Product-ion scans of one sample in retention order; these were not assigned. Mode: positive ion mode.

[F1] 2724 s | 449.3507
85.0998: 33 | 99.0720: 30 | 141.1211: 88 |
142.1573: 68 | 289.1570: 38 | 290.1532: 87 |
291.1312: 100 | 308.2183: 21 | 309.1813: 28 |
431.4330: 33

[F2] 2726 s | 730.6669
124.9988: 4 | 184.0725: 100 | 185.0759: 21 |
186.0766: 10 | 316.7101: 2

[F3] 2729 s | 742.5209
227.2512: 30 | 255.2574: 49 | 283.3099: 53 |
311.3088: 40 | 601.5264: 32 | 683.5637: 35 |
712.5807: 26 | 724.8730: 26 | 725.7859: 51 |
734.0086: 100

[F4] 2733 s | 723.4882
146.9811: 11 | 184.0726: 8 | 500.4795: 2 |
518.4904: 3 | 540.4724: 100 | 664.4641: 40

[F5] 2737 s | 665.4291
146.9814: 13 | 501.4903: 4 | 535.2939: 12 |
540.4759: 13 | 541.4752: 100 | 553.3403: 10 |
591.3593: 18 | 607.3867: 5 | 609.4008: 8 |
647.4206: 36

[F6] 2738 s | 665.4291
326.3606: 21 | 340.3756: 76 | 541.5154: 16 |
591.4911: 9 | 608.5959: 3 | 609.4366: 46 |
647.5087: 100 | 648.6552: 2

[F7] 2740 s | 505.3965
363.4083: 16 | 405.4102: 8 | 417.4605: 6 |
445.4946: 7 | 447.5247: 7 | 460.0298: 14 |
470.5212: 6 | 486.6756: 8 | 487.5824: 100 |
497.0694: 6

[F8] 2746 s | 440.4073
283.2798: 12 | 300.2796: 19 | 340.3264: 100 |
384.3801: 7 | 422.4657: 4 | 423.4853: 3 |
440.4031: 72

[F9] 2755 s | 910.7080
283.0496: 26 | 284.0983: 4 | 628.6603: 4 |
629.6960: 7 | 649.5249: 20 | 650.6388: 100 |
651.6171: 66 | 668.7614: 3 | 892.7737: 4 |
893.7505: 5

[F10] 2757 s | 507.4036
329.3421: 4 | 409.4046: 4 | 447.4169: 5 |
448.3765: 7 | 451.2070: 7 | 461.4414: 8 |
462.3699: 4 | 471.5683: 10 | 489.4897: 100 |
490.4798: 5

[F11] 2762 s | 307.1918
95.0599: 2 | 121.1030: 2 | 141.1783: 25 |
149.0307: 100 | 167.0705: 43 | 207.2057: 3 |
247.1811: 3 | 251.1713: 12 | 271.2782: 2 |
289.1763: 30

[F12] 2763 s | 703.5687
184.0397: 100 | 185.0128: 32 | 186.0333: 13 |
644.5146: 2 | 685.6128: 22

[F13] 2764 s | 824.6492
184.0725: 18 | 199.1685: 5 | 227.1994: 96 |
255.2306: 100 | 283.2618: 5

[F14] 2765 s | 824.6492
184.0405: 5 | 199.2004: 3 | 227.1880: 72 |
255.2195: 100 | 283.2420: 8 | 299.3522: 3 |
639.6210: 8 | 806.5955: 11 | 807.7377: 7 |
824.6536: 3

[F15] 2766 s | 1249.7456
730.3339: 7 | 884.7039: 100 | 885.6926: 26 |
1046.7357: 61 | 1047.7397: 21

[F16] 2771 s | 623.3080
267.2392: 32 | 322.0071: 24 | 511.3208: 6 |
565.3436: 4 | 567.3351: 50 | 577.6517: 4 |
604.3331: 6 | 606.1493: 100 | 606.8842: 6 |
615.0972: 4

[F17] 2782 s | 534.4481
227.1849: 9 | 447.4887: 11 | 476.5816: 9 |
478.3786: 6 | 479.2862: 13 | 489.6769: 6 |
492.5627: 6 | 498.6507: 9 | 516.5067: 100 |
517.4749: 42

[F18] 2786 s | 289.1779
123.1314: 26 | 149.0844: 38 | 179.2168: 24 |
205.2041: 100 | 229.2330: 39 | 243.2484: 47 |
253.2125: 21 | 261.1751: 25 | 272.2403: 58 |
273.1425: 42

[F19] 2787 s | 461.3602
99.1295: 22 | 141.1219: 41 | 167.0684: 16 |
191.0606: 18 | 209.1192: 23 | 289.1877: 36 |
303.2830: 25 | 307.1630: 100 | 321.1785: 97 |
443.4820: 31

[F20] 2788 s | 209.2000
121.1385: 2 | 149.1176: 100 | 163.1943: 4 |
167.0729: 63 | 189.9268: 4 | 191.0692: 99 |
191.8484: 5

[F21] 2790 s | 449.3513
85.1218: 35 | 99.0929: 26 | 141.1251: 86 |
142.1588: 71 | 289.1444: 39 | 290.1950: 98 |
291.1773: 100 | 308.2368: 27 | 309.1953: 43 |
431.4303: 60

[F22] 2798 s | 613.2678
239.2301: 39 | 339.9785: 20 | 557.4078: 4 |
594.6558: 8 | 595.6089: 19 | 596.2362: 100

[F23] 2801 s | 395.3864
95.0847: 24 | 97.1004: 24 | 109.1005: 40 |
111.1161: 26 | 123.1161: 32 | 137.1318: 18 |
149.1315: 25 | 151.1472: 16 | 377.3753: 21 |
395.3810: 100

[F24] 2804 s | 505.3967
255.2258: 9 | 407.4415: 7 | 445.4132: 12 |
446.3256: 6 | 447.5156: 9 | 449.4195: 9 |
469.4576: 19 | 486.8160: 7 | 487.4996: 100 |
488.3456: 10

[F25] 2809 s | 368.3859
284.3030: 7 | 292.3043: 5 | 298.3638: 6 |
311.3376: 5 | 312.3280: 11 | 326.3615: 13 |
332.3120: 23 | 333.3644: 41 | 350.3292: 74 |
351.3538: 100

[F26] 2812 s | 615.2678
241.2394: 6 | 340.0573: 4 | 341.1476: 4 |
342.1284: 10 | 502.5178: 3 | 559.5879: 3 |
596.7286: 8 | 598.1833: 100 | 607.1710: 2

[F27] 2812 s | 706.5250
184.0726: 100 | 185.0762: 23 | 186.0768: 11 |
706.5258: 4

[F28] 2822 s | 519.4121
108.9936: 3 | 123.0270: 3 | 151.1509: 7 |
193.1903: 3 | 363.3602: 4 | 445.3030: 3 |
463.1586: 28 | 483.5025: 8 | 501.4518: 100 |
502.4230: 2

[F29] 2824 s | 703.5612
184.0525: 100 | 185.0342: 20 | 186.0261: 9 |
685.6139: 12

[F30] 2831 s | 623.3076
267.2327: 40 | 321.9539: 31 | 511.2554: 2 |
567.3352: 21 | 604.6873: 6 | 606.1659: 100

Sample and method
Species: Homo sapiens
Mass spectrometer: LTQ Orbitrap Velos
Preparation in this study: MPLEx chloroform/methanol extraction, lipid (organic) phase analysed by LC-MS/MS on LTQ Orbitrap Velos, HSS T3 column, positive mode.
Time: 12 h
Material: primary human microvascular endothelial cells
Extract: MPLEx chloroform phase (lipids)
Method: lipidomics, positive mode, HSS T3 column, LTQ Orbitrap Velos
Treatment: mock infection
Dataset: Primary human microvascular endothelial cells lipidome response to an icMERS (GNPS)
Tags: omics, lipidomics, MERS-CoV
